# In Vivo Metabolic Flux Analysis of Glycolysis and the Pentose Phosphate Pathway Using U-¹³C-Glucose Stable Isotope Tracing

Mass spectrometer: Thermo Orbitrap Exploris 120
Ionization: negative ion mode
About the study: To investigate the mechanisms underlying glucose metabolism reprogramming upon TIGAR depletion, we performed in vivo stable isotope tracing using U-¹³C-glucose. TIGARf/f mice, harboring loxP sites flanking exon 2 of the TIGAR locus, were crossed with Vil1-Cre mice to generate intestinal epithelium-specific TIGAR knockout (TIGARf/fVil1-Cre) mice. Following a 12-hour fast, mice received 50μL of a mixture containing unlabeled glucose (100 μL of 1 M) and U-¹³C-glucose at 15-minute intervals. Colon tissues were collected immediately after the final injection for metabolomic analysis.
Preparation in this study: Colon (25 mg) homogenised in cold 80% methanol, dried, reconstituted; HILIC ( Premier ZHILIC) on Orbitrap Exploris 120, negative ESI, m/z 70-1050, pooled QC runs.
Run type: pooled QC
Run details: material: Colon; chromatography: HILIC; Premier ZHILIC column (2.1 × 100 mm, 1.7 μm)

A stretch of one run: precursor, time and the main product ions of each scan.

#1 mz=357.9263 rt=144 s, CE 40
{"m_z": [224.907, 204.004, 203.087, 202.079, 201.071, 180.918, 127.872, 125.875, 100.954], "ab": [31, 2, 54, 65, 21, 3, 6, 100, 3]}

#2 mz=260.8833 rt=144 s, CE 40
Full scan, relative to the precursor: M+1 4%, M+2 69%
{"m_z": [224.907, 203.087, 202.079, 201.072, 182.035, 180.917, 169.220, 161.851, 129.880, 128.872, 125.875], "ab": [25, 61, 65, 27, 2, 4, 2, 15, 2, 4, 100]}

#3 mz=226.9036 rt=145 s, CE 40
{"m_z": [203.086, 202.079, 201.071, 176.946, 173.009, 127.872, 112.988, 111.010, 99.009, 96.856, 71.014], "ab": [83, 80, 32, 3, 5, 100, 11, 3, 9, 3, 4]}

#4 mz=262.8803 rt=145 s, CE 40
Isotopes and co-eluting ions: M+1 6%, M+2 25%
{"m_z": [226.904, 224.907, 203.087, 202.079, 201.071, 163.849, 127.872, 125.875, 107.142, 80.024, 50.913], "ab": [14, 7, 98, 100, 33, 18, 50, 46, 3, 3, 6]}

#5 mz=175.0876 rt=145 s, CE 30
{"m_z": [175.088, 156.945, 132.982, 130.965, 115.955, 115.004, 87.009, 59.014], "ab": [100, 27, 16, 10, 18, 13, 11, 35]}

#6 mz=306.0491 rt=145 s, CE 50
{"m_z": [203.087, 202.079, 201.072, 187.844, 116.950], "ab": [93, 100, 33, 3, 4]}

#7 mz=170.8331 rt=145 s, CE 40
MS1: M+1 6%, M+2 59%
{"m_z": [170.833, 145.027, 96.960, 66.010], "ab": [100, 6, 11, 10]}

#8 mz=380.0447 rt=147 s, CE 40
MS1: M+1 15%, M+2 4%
{"m_z": [364.251, 320.023, 276.036, 220.993, 203.087, 203.026, 202.079, 201.071, 174.988, 157.078, 149.919, 105.929, 91.914, 85.945, 61.988, 59.014], "ab": [3, 22, 12, 17, 100, 3, 94, 39, 8, 6, 21, 6, 13, 5, 6, 5]}

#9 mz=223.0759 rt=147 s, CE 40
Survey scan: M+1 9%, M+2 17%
{"m_z": [223.076, 203.086, 202.079, 201.072, 201.030, 180.021, 178.992, 176.975, 159.115, 140.850, 137.892, 124.007, 119.906, 115.088, 106.981, 102.032, 97.940, 95.918, 93.903, 80.965, 79.957, 74.991, 59.014], "ab": [100, 43, 45, 14, 1, 4, 3, 2, 2, 1, 2, 2, 12, 2, 8, 1, 2, 6, 3, 9, 28, 2, 3]}

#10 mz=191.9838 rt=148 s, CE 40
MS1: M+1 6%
{"m_z": [186.014, 176.961, 132.971, 59.014], "ab": [5, 9, 15, 100]}

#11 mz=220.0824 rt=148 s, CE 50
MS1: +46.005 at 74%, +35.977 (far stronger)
{"m_z": [203.087, 202.079, 201.071, 133.964, 132.156, 116.953, 116.920, 99.926, 59.014], "ab": [94, 100, 33, 3, 3, 4, 3, 3, 4]}

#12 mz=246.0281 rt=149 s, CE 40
{"m_z": [203.087, 202.079, 202.041, 201.072, 160.078, 142.953, 116.949, 98.962, 87.970], "ab": [85, 100, 4, 32, 3, 3, 10, 3, 3]}

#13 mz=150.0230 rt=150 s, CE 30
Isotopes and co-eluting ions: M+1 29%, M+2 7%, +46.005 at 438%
{"m_z": [136.017, 106.927, 95.247, 92.027, 56.345, 51.519, 50.757], "ab": [98, 99, 39, 100, 31, 28, 36]}

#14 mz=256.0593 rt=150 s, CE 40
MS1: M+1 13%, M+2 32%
{"m_z": [203.086, 202.079, 201.071, 145.076, 98.048, 60.952, 59.014], "ab": [91, 100, 35, 3, 3, 3, 5]}

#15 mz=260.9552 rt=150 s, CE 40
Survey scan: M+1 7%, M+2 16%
{"m_z": [260.955, 242.990, 240.993, 224.980, 224.908, 222.982, 203.087, 202.079, 202.054, 201.072, 180.990, 178.974, 176.978, 161.851, 130.869, 130.088, 125.875, 121.903, 119.906, 97.916, 95.919, 93.903], "ab": [24, 5, 7, 10, 9, 10, 85, 100, 3, 30, 5, 4, 3, 5, 5, 6, 28, 7, 5, 7, 8, 3]}

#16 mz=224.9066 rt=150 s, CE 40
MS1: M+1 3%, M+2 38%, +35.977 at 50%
{"m_z": [203.087, 202.079, 201.072, 125.875, 121.903, 100.932, 97.916], "ab": [97, 100, 33, 79, 5, 3, 8]}

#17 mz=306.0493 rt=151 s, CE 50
{"m_z": [203.087, 202.079, 202.041, 201.071, 148.940, 116.950, 87.087], "ab": [94, 100, 6, 39, 3, 4, 3]}

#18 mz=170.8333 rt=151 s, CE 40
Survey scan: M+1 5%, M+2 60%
{"m_z": [170.833, 161.013, 145.027, 96.960, 89.024, 66.010, 64.965], "ab": [100, 3, 4, 10, 5, 5, 2]}

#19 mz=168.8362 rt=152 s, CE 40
{"m_z": [168.836, 123.852], "ab": [100, 3]}

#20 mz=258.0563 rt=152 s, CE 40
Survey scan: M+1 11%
{"m_z": [203.087, 202.079, 201.072, 119.036, 111.927], "ab": [89, 100, 31, 3, 2]}

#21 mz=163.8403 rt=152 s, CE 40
{"m_z": [163.840, 147.045, 72.009], "ab": [100, 19, 6]}

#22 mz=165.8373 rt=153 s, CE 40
{"m_z": [165.837, 106.980, 79.957], "ab": [100, 5, 27]}

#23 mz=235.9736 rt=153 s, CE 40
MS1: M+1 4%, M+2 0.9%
{"m_z": [203.087, 202.079, 201.071, 194.982, 192.984, 177.958, 133.968, 116.929, 89.978, 80.965, 60.017, 59.014], "ab": [16, 17, 6, 4, 2, 4, 6, 7, 2, 2, 9, 100]}

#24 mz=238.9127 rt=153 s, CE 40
{"m_z": [238.913, 223.029, 220.904, 210.820, 207.042, 203.087, 202.079, 202.059, 201.072, 201.026, 196.979, 194.906, 176.895, 150.109, 142.925, 135.966, 116.929, 91.976, 61.989, 59.014], "ab": [6, 9, 8, 3, 9, 94, 100, 3, 35, 4, 5, 29, 7, 3, 9, 5, 33, 3, 4, 79]}

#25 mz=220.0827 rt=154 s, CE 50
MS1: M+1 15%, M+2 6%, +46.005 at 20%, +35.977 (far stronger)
{"m_z": [203.087, 202.079, 202.054, 201.072, 110.143, 61.988, 59.014], "ab": [83, 100, 3, 31, 3, 5, 6]}

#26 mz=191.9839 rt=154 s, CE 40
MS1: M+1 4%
{"m_z": [176.961, 132.971, 109.143, 88.981, 59.014], "ab": [12, 16, 3, 4, 100]}

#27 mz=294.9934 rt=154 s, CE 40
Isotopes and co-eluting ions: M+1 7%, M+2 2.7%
{"m_z": [286.141, 232.995, 203.087, 202.103, 202.079, 201.072, 201.025, 188.986, 155.016, 138.988, 120.977, 111.009, 83.014], "ab": [3, 8, 87, 4, 100, 34, 3, 7, 12, 12, 5, 11, 4]}

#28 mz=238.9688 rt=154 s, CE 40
{"m_z": [223.029, 220.903, 207.042, 203.087, 202.079, 201.071, 196.978, 194.906, 179.955, 176.896, 142.925, 135.966, 116.929, 91.976, 61.989, 60.017, 59.014], "ab": [11, 5, 7, 82, 100, 30, 4, 30, 4, 6, 8, 4, 37, 3, 9, 3, 81]}

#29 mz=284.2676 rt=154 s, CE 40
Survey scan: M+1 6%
{"m_z": [284.268, 234.987, 203.087, 202.079, 202.028, 201.071, 61.015], "ab": [56, 3, 82, 100, 4, 30, 3]}

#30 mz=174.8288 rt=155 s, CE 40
{"m_z": [174.828, 159.945, 156.945, 130.965, 118.092, 118.082, 115.956, 108.991, 87.009, 59.014], "ab": [100, 7, 13, 9, 6, 5, 8, 6, 7, 17]}

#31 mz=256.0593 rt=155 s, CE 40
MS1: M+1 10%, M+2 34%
{"m_z": [203.087, 202.079, 201.072, 201.025, 100.041, 59.014], "ab": [92, 100, 34, 3, 3, 4]}

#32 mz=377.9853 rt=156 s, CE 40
{"m_z": [203.087, 203.051, 202.079, 202.027, 201.071, 201.026, 59.014], "ab": [93, 4, 100, 4, 42, 37, 43]}

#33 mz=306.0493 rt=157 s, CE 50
{"m_z": [203.087, 202.198, 202.079, 201.072, 135.008, 117.160, 53.075], "ab": [94, 3, 100, 36, 3, 3, 3]}

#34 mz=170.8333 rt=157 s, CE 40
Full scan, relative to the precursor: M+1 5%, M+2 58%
{"m_z": [170.833, 96.960, 89.025, 66.010], "ab": [100, 16, 7, 10]}

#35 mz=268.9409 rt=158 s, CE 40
{"m_z": [268.941, 224.951, 203.087, 202.079, 201.072, 180.926, 178.910, 155.894, 149.987, 134.974, 119.976], "ab": [25, 27, 76, 100, 32, 10, 6, 8, 46, 4, 3]}

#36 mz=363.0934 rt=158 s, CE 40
{"m_z": [363.094, 331.112, 303.075, 261.062, 203.087, 202.079, 201.071, 156.007, 152.003, 113.997, 71.015, 59.014, 53.898], "ab": [16, 3, 6, 3, 96, 100, 35, 4, 5, 5, 3, 18, 3]}

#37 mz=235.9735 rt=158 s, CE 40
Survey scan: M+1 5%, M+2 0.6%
{"m_z": [203.087, 202.079, 201.071, 194.982, 192.985, 177.958, 152.002, 133.968, 89.978, 60.017, 59.014], "ab": [18, 19, 7, 6, 3, 4, 2, 5, 3, 8, 100]}

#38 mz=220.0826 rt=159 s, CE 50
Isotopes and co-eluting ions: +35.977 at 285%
{"m_z": [203.087, 202.079, 201.071, 201.025, 175.805, 174.048, 153.929, 150.947, 141.859, 94.947, 61.988, 60.027, 59.014], "ab": [82, 100, 33, 3, 3, 2, 3, 2, 3, 2, 5, 3, 7]}

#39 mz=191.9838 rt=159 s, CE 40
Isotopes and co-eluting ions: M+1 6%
{"m_z": [176.961, 171.394, 132.971, 79.623, 64.450, 59.014], "ab": [10, 3, 13, 4, 4, 100]}

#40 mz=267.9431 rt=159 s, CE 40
{"m_z": [267.944, 203.087, 202.079, 202.054, 201.072, 201.023, 179.891, 149.987, 115.929], "ab": [5, 83, 100, 4, 36, 3, 6, 24, 13]}
